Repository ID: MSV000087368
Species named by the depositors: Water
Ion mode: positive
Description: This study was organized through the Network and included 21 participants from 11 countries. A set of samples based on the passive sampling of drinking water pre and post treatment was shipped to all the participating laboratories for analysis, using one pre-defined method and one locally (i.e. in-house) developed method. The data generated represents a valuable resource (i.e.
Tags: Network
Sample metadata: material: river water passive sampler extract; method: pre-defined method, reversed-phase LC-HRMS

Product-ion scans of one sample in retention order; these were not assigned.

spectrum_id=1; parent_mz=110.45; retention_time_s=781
58.0643   100%
59.0709   29%
62.9276   23%
77.0360   14%
80.9711   13%
55.0536   12%
65.0363   10%
67.0533   10%
91.0515   10%
80.9736   10%
79.0524   7%
64.9265   7%
51.0201   6%
51.0221   6%
93.0434   6%
103.9552   6%
93.0407   5%
69.0439   5%
END

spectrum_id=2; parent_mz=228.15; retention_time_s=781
105.0689   100%
93.0705   90%
217.1594   86%
91.0528   85%
119.0840   83%
217.1552   78%
219.1748   74%
219.1707   70%
55.0525   70%
145.1010   69%
95.0843   67%
133.0969   66%
93.0664   62%
145.0976   60%
159.1142   59%
109.0970   57%
133.1002   57%
77.0372   54%
END

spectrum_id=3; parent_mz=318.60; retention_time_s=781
98.9795   100%
121.0977   95%
316.3256   94%
315.1931   84%
98.9823   80%
316.3181   74%
75.0930   69%
76.0999   59%
316.3131   57%
317.0376   57%
107.0844   57%
310.3123   53%
98.9865   51%
121.1023   51%
315.1831   50%
119.0840   47%
92.1290   46%
57.0674   45%
END

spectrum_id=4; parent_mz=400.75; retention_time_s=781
395.3635   100%
395.3579   84%
197.1976   71%
377.3491   42%
377.3573   40%
197.2035   35%
395.3747   32%
164.9176   25%
396.3690   24%
373.2318   23%
395.3831   22%
395.3467   21%
396.3550   21%
164.9267   20%
396.3634   20%
381.2478   19%
381.2533   19%
187.1125   19%
END

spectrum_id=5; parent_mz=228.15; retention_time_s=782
91.0515   100%
119.0824   80%
105.0660   79%
93.0664   79%
55.0525   69%
217.1573   64%
133.0969   62%
93.0692   60%
145.0993   58%
131.0834   57%
77.0384   56%
107.0844   55%
217.1614   55%
155.0815   52%
79.0524   50%
219.1686   50%
219.1727   49%
77.0360   47%
END

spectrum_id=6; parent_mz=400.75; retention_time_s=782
395.3607   100%
395.3663   67%
197.1976   54%
395.3719   34%
377.3491   34%
396.3662   34%
197.2055   26%
164.9194   23%
377.3628   21%
396.3718   18%
397.2191   17%
396.3550   17%
396.3606   16%
383.2156   15%
164.9249   14%
381.2560   13%
145.0993   13%
397.2303   12%
END

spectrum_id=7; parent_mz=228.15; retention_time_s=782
105.0675   100%
119.0840   92%
81.0672   89%
133.1002   85%
91.0529   79%
55.0526   78%
93.0692   76%
119.0810   75%
79.0525   74%
121.0622   69%
217.1553   68%
217.1595   68%
81.0697   67%
77.0372   65%
145.1010   61%
145.0976   57%
143.0840   56%
57.0685   56%
END

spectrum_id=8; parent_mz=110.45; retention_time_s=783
58.0643   100%
62.9276   32%
59.0720   28%
67.0533   13%
64.9254   11%
77.0360   11%
55.0526   11%
80.9699   11%
65.0363   10%
91.0529   10%
80.9724   10%
51.0222   8%
93.0435   8%
79.0512   6%
93.0462   6%
65.0397   6%
103.9539   5%
67.0556   4%
END

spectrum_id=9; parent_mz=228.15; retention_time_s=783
105.0661   100%
93.0692   94%
119.0825   88%
91.0515   81%
145.0976   74%
55.0526   72%
93.0665   72%
217.1533   66%
121.0607   61%
131.0819   60%
79.0537   56%
107.0844   52%
77.0372   49%
107.0815   49%
81.0684   47%
79.0512   44%
143.0823   43%
128.0586   42%
END

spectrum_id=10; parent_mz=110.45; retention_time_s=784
58.0632   100%
62.9276   33%
59.0720   27%
55.0536   11%
80.9724   11%
77.0372   10%
80.9698   10%
65.0386   10%
91.0528   9%
55.0515   9%
67.0533   9%
79.0512   8%
64.9254   7%
93.0434   7%
51.0221   6%
53.0361   3%
105.0660   3%
67.0567   3%
END

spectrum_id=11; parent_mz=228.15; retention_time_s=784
93.0692   100%
119.0855   92%
105.0689   83%
91.0515   75%
91.0542   74%
119.0824   72%
145.0993   70%
121.0637   67%
121.0606   66%
131.0834   63%
133.0986   54%
55.0525   52%
143.0839   52%
191.1047   51%
115.0515   51%
145.0959   50%
129.0661   48%
77.0360   47%
END

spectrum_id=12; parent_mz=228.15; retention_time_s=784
55.0525   100%
91.0528   93%
105.0689   88%
121.0637   77%
119.0824   72%
93.0692   72%
93.0665   69%
77.0360   67%
107.0844   60%
145.0976   55%
131.0818   55%
173.0967   54%
191.1028   54%
107.0815   53%
81.0671   53%
131.0850   53%
129.0661   52%
145.1010   52%
END

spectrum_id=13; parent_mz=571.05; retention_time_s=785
515.2584   100%
516.2562   38%
540.2925   18%
548.3066   18%
517.2615   18%
357.1501   17%
555.3207   16%
525.3063   16%
537.2881   16%
529.2745   15%
529.2486   15%
539.3010   15%
541.3110   14%
527.3320   14%
539.2618   13%
513.2878   13%
525.2741   13%
529.3132   13%
END

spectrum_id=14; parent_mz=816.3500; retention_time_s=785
671.3805   100%
672.3738   46%
357.1448   32%
687.3443   32%
692.3181   23%
691.2991   21%
687.3811   21%
673.3789   17%
701.3601   17%
653.3596   14%
689.3589   13%
688.3494   13%
669.3160   12%
743.4139   12%
711.3777   12%
649.3613   12%
651.3768   12%
373.1125   12%
END

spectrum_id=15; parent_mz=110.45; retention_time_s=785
58.0643   100%
62.9265   30%
59.0709   27%
80.9724   16%
77.0372   15%
55.0525   14%
67.0533   12%
91.0528   12%
65.0363   11%
79.0524   9%
67.0510   9%
93.0434   8%
64.9254   8%
93.0407   6%
51.0211   5%
69.0439   5%
103.9524   5%
69.0684   4%
END

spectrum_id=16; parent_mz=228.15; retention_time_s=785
105.0675   100%
119.0840   90%
55.0536   83%
93.0664   80%
91.0542   79%
105.0703   78%
121.0652   73%
91.0515   71%
121.0621   71%
93.0692   70%
131.0818   65%
77.0384   65%
107.0844   63%
81.0684   61%
143.0839   61%
145.0976   59%
77.0360   58%
131.0850   58%
END

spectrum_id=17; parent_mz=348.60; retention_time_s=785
337.2334   100%
98.9809   96%
337.2411   82%
203.0499   82%
98.9837   81%
327.0766   75%
343.2017   73%
121.0961   72%
187.1125   71%
121.1008   69%
107.0829   69%
109.0999   67%
131.0834   65%
98.9767   65%
55.0515   64%
345.2410   63%
333.2007   63%
81.0684   60%
END

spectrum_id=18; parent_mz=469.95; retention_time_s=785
164.9176   100%
164.9249   55%
437.2136   50%
357.1501   49%
443.2074   42%
467.2810   41%
464.2393   40%
449.1974   40%
357.1395   39%
459.2318   37%
467.2749   37%
439.2472   35%
466.2619   34%
451.2497   33%
457.2215   33%
449.2718   33%
459.2228   32%
455.2545   31%
END

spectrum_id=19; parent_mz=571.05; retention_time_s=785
515.2615   100%
516.2657   31%
357.1501   20%
548.3066   16%
270.1857   15%
537.2946   13%
527.3287   13%
541.3011   12%
527.2997   12%
531.3013   12%
517.2646   11%
531.2495   11%
531.2722   11%
527.2513   11%
529.2970   11%
531.2236   11%
541.2325   10%
525.2901   10%
END

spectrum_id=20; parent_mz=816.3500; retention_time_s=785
671.3768   100%
672.3920   42%
691.3027   41%
691.3174   25%
357.1422   24%
673.3824   24%
687.3442   19%
685.3619   18%
692.3107   16%
688.3530   16%
679.3809   16%
687.3663   14%
373.1152   11%
669.3632   11%
707.3210   11%
697.3691   11%
653.3380   11%
713.3372   11%
END

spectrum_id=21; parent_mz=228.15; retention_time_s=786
55.0525   100%
91.0515   97%
105.0660   84%
105.0689   82%
119.0840   81%
93.0664   76%
133.0985   73%
93.0692   72%
131.0834   69%
145.0976   66%
129.0677   65%
145.1010   63%
77.0360   61%
79.0524   59%
121.0606   56%
159.1142   56%
121.0652   55%
143.0856   54%
END

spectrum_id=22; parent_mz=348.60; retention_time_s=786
98.9823   100%
327.0766   99%
337.2308   70%
203.0479   66%
175.1473   64%
98.9865   60%
343.2355   59%
335.2333   59%
145.0976   55%
335.2178   54%
327.0918   52%
341.2073   52%
121.0977   52%
327.0715   50%
327.0664   49%
203.0519   48%
119.0824   47%
327.0867   47%
END

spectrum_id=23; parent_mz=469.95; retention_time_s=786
164.9194   100%
357.1474   61%
164.9231   42%
457.2155   34%
467.2446   33%
459.2589   33%
443.2074   32%
357.1395   31%
441.2236   30%
467.2689   29%
457.2245   29%
467.2749   27%
459.2379   27%
443.2133   26%
449.2688   26%
465.2652   26%
445.2312   26%
439.2443   25%
END

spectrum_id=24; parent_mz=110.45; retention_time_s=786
58.0643   100%
59.0709   30%
62.9276   26%
55.0525   14%
91.0514   13%
77.0372   13%
93.0420   12%
80.9723   11%
65.0374   9%
91.0541   9%
79.0524   8%
67.0521   8%
64.9242   7%
64.9265   7%
66.0318   6%
51.0201   6%
51.0221   5%
53.0371   5%
END

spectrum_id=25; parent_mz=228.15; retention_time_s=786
105.0688   100%
93.0691   88%
119.0854   83%
79.0536   81%
91.0514   81%
55.0535   72%
145.1009   66%
119.0808   61%
107.0843   59%
121.0992   51%
121.0636   50%
81.0671   49%
133.0985   47%
157.0966   47%
157.1001   47%
79.0511   47%
81.0696   46%
77.0396   43%
END

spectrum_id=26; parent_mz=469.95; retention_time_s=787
164.9176   100%
357.1446   77%
357.1526   60%
457.2182   40%
459.2346   40%
443.2012   37%
467.2807   36%
457.2122   32%
439.2499   30%
441.2617   30%
437.2369   30%
457.1822   29%
END

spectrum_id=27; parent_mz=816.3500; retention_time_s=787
671.3763   100%
672.3843   43%
357.1472   36%
691.3059   35%
687.3843   17%
692.3102   15%
687.3438   14%
707.3019   14%
373.1231   12%
697.3798   11%
673.3784   11%
358.1481   11%
355.0703   10%
707.2795   10%
688.3563   10%
693.3005   8%
651.3549   8%
661.3458   8%
END

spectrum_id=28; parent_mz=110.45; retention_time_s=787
58.0643   100%
62.9287   28%
59.0720   26%
77.0359   17%
80.9723   14%
55.0535   13%
67.0521   11%
65.0363   10%
91.0528   9%
79.0536   9%
64.9242   7%
93.0420   7%
51.0211   6%
64.9276   5%
62.9621   5%
69.0672   4%
59.0763   4%
69.0648   4%
END

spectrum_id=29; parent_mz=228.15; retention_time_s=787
119.0824   100%
105.0688   93%
77.0359   90%
93.0691   90%
91.0514   84%
93.0664   83%
91.0541   80%
55.0525   71%
131.0849   70%
145.0958   67%
107.0814   62%
95.0856   58%
129.0692   57%
79.0524   57%
133.0985   54%
121.0992   54%
145.0992   54%
143.0821   51%
END

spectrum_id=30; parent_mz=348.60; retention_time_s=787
337.2332   100%
98.9808   90%
119.0824   75%
154.1179   74%
337.2409   65%
337.2280   63%
105.0688   58%
345.2069   58%
203.0538   57%
107.0829   56%
169.1028   56%
109.0984   56%
339.2314   54%
327.0738   54%
143.0855   52%
171.1462   52%
171.1131   52%
329.1768   51%
END

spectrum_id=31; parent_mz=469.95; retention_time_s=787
164.9176   100%
357.1499   95%
457.2483   44%
443.1983   42%
465.2225   40%
357.1366   39%
441.2558   39%
164.9266   38%
457.2122   38%
457.2212   37%
448.2574   36%
357.1552   35%
449.2536   33%
457.2062   32%
451.3091   29%
394.1444   28%
467.2686   28%
467.2928   28%
END

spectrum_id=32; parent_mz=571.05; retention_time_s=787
515.2612   100%
516.2623   28%
357.1446   14%
515.2994   12%
548.3128   11%
527.3317   11%
164.9176   10%
549.3126   10%
548.2898   9%
529.2805   9%
517.2770   8%
527.2865   8%
523.2648   8%
539.2941   8%
531.2524   8%
537.2877   8%
180.8953   7%
519.2681   7%
END

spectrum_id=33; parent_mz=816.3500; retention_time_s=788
671.3691   100%
691.3022   62%
357.1419   58%
672.3734   39%
692.2881   20%
692.3140   19%
687.3549   19%
373.1176   18%
673.3857   16%
707.2683   16%
699.3349   15%
693.3042   14%
358.1561   14%
683.4078   12%
697.3909   12%
688.3526   12%
708.2879   11%
653.3376   11%
END

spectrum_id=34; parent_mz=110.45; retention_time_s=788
58.0643   100%
62.9276   33%
59.0720   31%
80.9724   15%
65.0374   14%
77.0360   14%
67.0533   12%
55.0536   12%
64.9243   10%
91.0528   9%
79.0512   8%
93.0434   8%
79.0537   7%
51.0211   7%
77.0409   6%
69.0672   5%
70.0636   4%
103.9524   4%
END

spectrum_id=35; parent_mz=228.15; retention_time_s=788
105.0675   100%
119.0840   96%
93.0678   96%
91.0528   95%
77.0360   81%
119.0809   79%
55.0536   78%
79.0524   73%
129.0661   71%
105.0718   68%
107.0829   68%
145.0976   62%
81.0671   61%
131.0818   59%
133.0985   58%
57.0684   58%
121.0992   55%
95.0843   53%
END

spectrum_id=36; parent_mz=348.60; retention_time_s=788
154.1197   100%
98.9823   83%
337.2359   75%
337.2307   73%
171.1444   63%
341.2125   54%
135.0768   52%
95.0815   51%
171.1499   51%
337.2488   51%
171.1151   50%
159.1160   50%
337.2256   48%
164.9158   47%
109.0970   46%
337.2437   43%
331.1845   42%
327.0765   41%
END

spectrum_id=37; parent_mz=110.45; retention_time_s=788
58.0643   100%
62.9276   25%
59.0720   21%
77.0360   14%
80.9724   11%
55.0536   9%
67.0521   9%
93.0434   8%
93.0407   8%
80.9698   8%
65.0374   8%
51.0221   7%
79.0537   6%
64.9254   6%
91.0515   6%
93.0461   4%
66.0330   4%
62.9610   3%
END

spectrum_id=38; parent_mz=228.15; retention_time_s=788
93.0691   100%
105.0675   92%
91.0528   77%
119.0824   66%
77.0360   65%
79.0537   62%
55.0515   56%
157.0984   53%
131.0818   52%
81.0684   51%
107.0829   49%
79.0512   49%
133.0985   48%
107.0858   48%
121.0977   46%
95.0829   45%
55.0546   41%
145.0992   40%
END

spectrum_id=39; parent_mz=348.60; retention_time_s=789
154.1197   100%
154.1232   99%
337.2333   87%
98.9837   83%
203.0519   82%
328.3192   75%
327.0816   74%
337.2282   71%
327.0740   69%
195.1174   63%
337.2411   62%
337.2462   57%
109.0999   57%
109.0970   55%
171.1481   55%
119.0840   55%
98.9809   55%
145.1043   55%
END

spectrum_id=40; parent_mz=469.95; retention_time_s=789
164.9194   100%
164.9158   97%
357.1474   82%
357.1421   79%
394.1446   45%
443.2015   42%
357.1368   39%
443.1956   38%
457.2245   36%
467.2779   36%
467.2506   36%
439.2443   36%
441.2236   34%
457.2935   34%
457.2515   34%
457.2095   33%
459.2288   33%
455.2694   31%
END

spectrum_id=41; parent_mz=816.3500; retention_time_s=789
671.3767   100%
357.1474   73%
691.3100   63%
672.3846   38%
687.3442   36%
692.3180   27%
693.3120   25%
373.1206   23%
707.2650   22%
645.3786   20%
651.3373   19%
687.3810   19%
673.3751   17%
358.1483   16%
653.3523   16%
641.3444   15%
707.3060   15%
699.3872   15%
END

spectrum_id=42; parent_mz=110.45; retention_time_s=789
58.0643   100%
62.9276   30%
59.0720   29%
67.0521   13%
77.0372   11%
80.9724   10%
55.0515   10%
64.9254   10%
65.0374   9%
79.0512   9%
91.0528   8%
93.0434   7%
67.0556   6%
91.0488   5%
51.0221   5%
91.0568   4%
53.0361   4%
51.0201   4%
END

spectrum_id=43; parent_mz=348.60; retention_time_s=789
98.9823   100%
337.2307   82%
154.1180   82%
337.2385   78%
107.0844   60%
327.0765   60%
203.0538   54%
171.1463   51%
327.0714   48%
328.3166   48%
173.1299   47%
327.9581   47%
109.1028   46%
203.0479   46%
328.3116   44%
326.9648   44%
145.0992   43%
171.1426   42%
END

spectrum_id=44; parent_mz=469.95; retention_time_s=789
164.9194   100%
164.9248   58%
357.1527   41%
357.1474   39%
457.2124   35%
459.2378   33%
357.1368   33%
443.2014   32%
465.2712   29%
459.2288   29%
457.2184   29%
443.2724   28%
449.2657   25%
439.2472   25%
441.2589   24%
164.9285   24%
467.2748   24%
END

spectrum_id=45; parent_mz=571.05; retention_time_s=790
515.2678   100%
515.2582   88%
357.1447   46%
516.2657   37%
516.2720   33%
525.3126   33%
357.1527   30%
525.2804   29%
529.2775   28%
527.3351   27%
527.2803   27%
523.2586   27%
555.3140   26%
517.3092   26%
541.3109   26%
529.2678   25%
527.3125   24%
527.3190   24%
END

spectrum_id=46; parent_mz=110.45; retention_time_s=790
58.0643   100%
59.0709   25%
62.9276   25%
80.9724   13%
77.0372   12%
55.0536   9%
65.0363   9%
93.0421   9%
91.0528   8%
79.0524   8%
67.0521   8%
51.0211   7%
64.9243   6%
64.9265   6%
79.0549   6%
93.0448   5%
66.0330   5%
62.9621   4%
END

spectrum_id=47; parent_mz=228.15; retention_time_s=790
105.0689   100%
91.0528   81%
93.0664   78%
119.0839   75%
55.0525   73%
77.0359   70%
93.0691   70%
77.0384   64%
105.0660   63%
81.0684   59%
133.0985   53%
145.0992   52%
95.0829   51%
121.1008   48%
131.0818   45%
107.0829   44%
107.0466   43%
67.0533   43%
END

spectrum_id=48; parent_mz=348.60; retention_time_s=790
337.2256   100%
171.1481   82%
337.2359   79%
328.3166   68%
154.1180   66%
328.3268   65%
154.1214   65%
107.0844   64%
145.0975   62%
98.9823   62%
327.0765   61%
171.1444   59%
328.3217   58%
345.2045   58%
201.1281   57%
143.0822   55%
164.9176   54%
119.0824   53%
END

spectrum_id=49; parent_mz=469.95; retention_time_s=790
164.9194   100%
357.1447   49%
439.2560   48%
457.2244   45%
447.2239   38%
457.2124   37%
164.9266   37%
453.2976   35%
455.2365   35%
357.1368   33%
357.1554   33%
465.2681   33%
459.2408   33%
439.2825   32%
465.2530   32%
457.2755   31%
459.2468   31%
457.2304   30%
END

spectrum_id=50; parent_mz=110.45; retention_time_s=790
58.0632   100%
62.9276   31%
59.0709   29%
65.0374   15%
77.0372   15%
80.9711   14%
55.0525   14%
67.0521   14%
80.9736   12%
93.0434   11%
64.9254   10%
79.0524   10%
51.0211   9%
91.0515   8%
64.9277   5%
69.0684   5%
103.9509   4%
105.0675   4%
END

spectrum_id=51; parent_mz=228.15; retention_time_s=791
105.0689   100%
91.0528   95%
93.0664   94%
93.0705   94%
119.0840   92%
133.0969   85%
81.0684   71%
69.0672   68%
55.0525   67%
77.0372   63%
95.0843   62%
131.0834   54%
67.0521   53%
129.0677   53%
107.0829   52%
145.1009   52%
175.1454   52%
79.0512   52%
END

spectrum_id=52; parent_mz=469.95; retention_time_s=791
164.9194   100%
357.1421   70%
164.9249   67%
443.2044   57%
459.2348   52%
164.9303   47%
465.2288   43%
443.2192   43%
459.2258   42%
465.2742   42%
357.1527   42%
457.2095   42%
457.2185   40%
457.2305   38%
467.2779   37%
443.2665   37%
439.2384   37%
448.2547   36%
END

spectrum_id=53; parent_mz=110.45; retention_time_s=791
58.0643   100%
59.0720   28%
62.9287   24%
62.9265   23%
55.0536   14%
80.9724   13%
77.0372   12%
65.0374   11%
67.0533   10%
79.0524   9%
91.0528   9%
93.0434   9%
91.0555   7%
64.9265   6%
51.0221   6%
69.0427   5%
62.9610   5%
93.0394   4%
END

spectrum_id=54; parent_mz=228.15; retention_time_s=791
105.0689   100%
119.0855   93%
133.0985   92%
105.0660   90%
55.0536   87%
93.0691   84%
91.0515   83%
175.1454   80%
77.0372   78%
133.0953   76%
147.1151   74%
91.0542   69%
121.1008   59%
121.0977   54%
131.0850   54%
107.0844   53%
81.0697   52%
131.0818   50%
END

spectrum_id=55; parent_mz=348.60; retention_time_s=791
98.9823   100%
154.1215   84%
337.2256   52%
337.2333   46%
121.1008   46%
171.1463   43%
328.3141   41%
328.3217   41%
98.9781   40%
327.0791   39%
341.2047   38%
337.2462   38%
133.1002   37%
171.1169   36%
109.1014   35%
171.1426   35%
164.9212   34%
123.1158   34%
END

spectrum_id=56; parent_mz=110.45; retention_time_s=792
58.0643   100%
62.9276   28%
59.0709   24%
80.9723   14%
67.0532   12%
77.0359   11%
55.0525   10%
77.0384   9%
65.0363   9%
91.0514   9%
93.0434   9%
79.0524   8%
93.0407   7%
51.0211   6%
64.9254   6%
103.9538   5%
66.0318   5%
79.0549   5%
END

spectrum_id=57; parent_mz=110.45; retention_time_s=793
58.0632   100%
59.0709   31%
62.9276   27%
55.0525   18%
80.9711   15%
65.0374   14%
77.0359   13%
91.0514   12%
67.0509   11%
59.0752   10%
67.0532   9%
64.9254   9%
79.0524   9%
93.0447   8%
93.0420   7%
51.0221   6%
62.9599   5%
103.9523   4%
END

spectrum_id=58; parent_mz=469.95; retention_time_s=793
164.9176   100%
357.1419   49%
164.9248   49%
459.2406   44%
459.2346   41%
457.2302   36%
457.2452   34%
357.1499   34%
443.2072   33%
457.2212   33%
467.2686   32%
457.2122   30%
467.2564   30%
443.2426   30%
443.1953   29%
437.2281   29%
451.2315   28%
449.2596   28%
END

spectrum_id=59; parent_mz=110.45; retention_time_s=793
58.0643   100%
62.9276   31%
59.0709   27%
80.9711   20%
55.0525   16%
77.0372   15%
91.0528   12%
67.0521   11%
65.0374   11%
77.0347   10%
79.0524   9%
64.9265   8%
93.0434   8%
51.0211   8%
62.9599   6%
93.0407   5%
105.0689   4%
95.0856   4%
END

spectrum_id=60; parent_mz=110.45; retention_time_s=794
58.0643   100%
59.0731   26%
62.9276   25%
55.0525   17%
77.0359   15%
67.0533   13%
91.0528   13%
80.9711   12%
65.0374   11%
93.0420   10%
79.0537   8%
64.9243   7%
51.0211   7%
67.0556   7%
55.0567   5%
69.0672   4%
91.0582   4%
53.0371   4%
END
